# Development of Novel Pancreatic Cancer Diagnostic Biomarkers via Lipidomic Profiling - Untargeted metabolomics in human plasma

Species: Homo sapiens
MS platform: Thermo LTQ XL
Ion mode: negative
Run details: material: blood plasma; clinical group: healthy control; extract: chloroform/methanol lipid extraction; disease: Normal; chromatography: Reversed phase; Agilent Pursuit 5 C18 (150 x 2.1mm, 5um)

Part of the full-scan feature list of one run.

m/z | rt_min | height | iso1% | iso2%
181.0 | 1.22 | 5.1e5 | - | -
249.0 | 1.23 | 4.1e5 | - | -
157.0 | 1.26 | 4.3e5 | - | -
89.0 | 1.26 | 4.2e5 | - | -
269.1 | 1.28 | 5.0e5 | - | -
147.0 | 1.29 | 3.8e5 | - | -
218.9 | 1.29 | 1.3e5 | - | -
167.0 | 1.32 | 3.2e5 | - | -
150.9 | 1.33 | 2.9e5 | - | -
270.8 | 1.33 | 1.4e5 | - | -
266.8 | 1.33 | 1.4e5 | - | -
210.8 | 1.34 | 1.8e5 | - | -
152.9 | 1.35 | 2.9e5 | - | -
367.2 | 1.36 | 5.8e5 | - | -
129.1 | 1.36 | 4.6e5 | - | -
160.8 | 1.44 | 8.6e5 | - | -
162.8 | 1.44 | 7.9e5 | - | -
199.8 | 1.44 | 1.8e5 | - | -
369.2 | 1.45 | 4.7e5 | - | -
164.8 | 1.46 | 2.6e5 | - | -
197.8 | 1.62 | 3.9e5 | - | -
195.8 | 1.62 | 2.9e5 | - | -
410.2 | 1.73 | 2.4e6 | 21 | -
412.2 | 1.73 | 7.3e5 | 20 | -
420.2 | 1.76 | 2.1e6 | 24 | -
374.2 | 1.76 | 2.9e5 | - | -
154.9 | 1.88 | 8.0e4 | - | -
255.8 | 2.07 | 1.4e5 | - | -
293.2 | 2.08 | 3.3e5 | - | -
91.0 | 2.08 | 2.9e5 | - | -
191.1 | 2.08 | 2.8e5 | - | -
213.0 | 2.08 | 2.6e5 | - | -
344.0 | 2.08 | 1.8e5 | - | -
257.8 | 2.08 | 1.5e5 | - | -
169.0 | 2.08 | 1.4e5 | - | -
219.8 | 2.08 | 1.4e5 | - | -
329.2 | 2.08 | 1.1e5 | - | -
221.8 | 2.09 | 8.8e4 | - | -
103.0 | 2.14 | 5.3e5 | - | -
105.0 | 2.14 | 2.1e5 | - | -
164.9 | 2.14 | 1.4e5 | - | -
390.2 | 2.22 | 2.1e5 | - | -
426.2 | 2.23 | 1.6e5 | - | -
218.9 | 2.27 | 4.5e4 | - | -
129.1 | 2.31 | 5.0e4 | - | -
267.1 | 2.49 | 7.4e4 | - | -
129.1 | 2.50 | 4.4e4 | - | -
175.0 | 2.56 | 2.0e5 | - | -
238.9 | 2.56 | 1.9e5 | - | -
242.9 | 2.56 | 9.1e4 | - | -
296.9 | 2.56 | 7.9e4 | - | -
230.9 | 2.56 | 7.6e4 | - | -
232.9 | 2.56 | 6.1e4 | - | -
240.9 | 2.56 | 5.7e4 | - | -
170.9 | 2.59 | 1.6e5 | - | -
155.0 | 2.59 | 7.2e4 | - | -
481.3 | 2.60 | 7.8e4 | - | -
265.1 | 2.65 | 5.5e4 | - | -
233.1 | 2.70 | 8.2e4 | - | -
233.2 | 2.75 | 8.7e4 | - | -
306.9 | 2.88 | 9.3e4 | - | -
240.9 | 2.88 | 5.5e4 | - | -
239.1 | 2.94 | 5.5e4 | - | -
311.2 | 3.01 | 1.2e5 | - | -
391.3 | 3.13 | 4.2e6 | 25 | 3
427.3 | 3.13 | 6.5e5 | 24 | 30
459.3 | 3.14 | 2.9e5 | 25 | -
449.3 | 3.14 | 1.5e5 | - | -
325.2 | 3.20 | 1.9e5 | - | -
293.2 | 3.22 | 6.1e4 | - | -
250.1 | 3.25 | 7.0e5 | 15 | -
323.2 | 3.37 | 3.0e5 | - | -
313.1 | 3.38 | 1.9e5 | - | -
277.2 | 3.38 | 8.8e4 | - | -
315.1 | 3.38 | 7.1e4 | - | -
242.9 | 3.38 | 6.4e4 | - | -
113.0 | 3.39 | 1.1e6 | - | -
155.0 | 3.39 | 5.5e4 | - | -
249.0 | 3.41 | 3.4e5 | - | -
181.0 | 3.41 | 3.1e5 | - | -
339.2 | 3.41 | 2.0e5 | - | -
316.9 | 3.41 | 1.6e5 | - | -
306.9 | 3.41 | 7.6e4 | - | -
384.9 | 3.41 | 5.8e4 | - | -
485.3 | 3.52 | 5.6e4 | - | -
449.3 | 3.54 | 1.1e5 | - | -
512.3 | 3.55 | 2.9e5 | 24 | -
586.3 | 3.55 | 2.1e5 | 32 | -
498.3 | 3.59 | 7.0e4 | - | -
562.3 | 3.60 | 9.8e4 | - | -
242.9 | 3.61 | 3.4e4 | - | -
170.9 | 3.62 | 3.2e4 | - | -
306.9 | 3.64 | 3.9e4 | - | -
538.3 | 3.69 | 5.1e5 | 24 | -
473.3 | 3.69 | 2.9e5 | 30 | -
378.2 | 3.69 | 1.4e5 | - | -
157.0 | 3.69 | 4.8e4 | - | -
528.3 | 3.69 | 4.2e4 | - | -
606.3 | 3.69 | 4.0e4 | - | -
249.1 | 3.77 | 9.3e4 | - | -
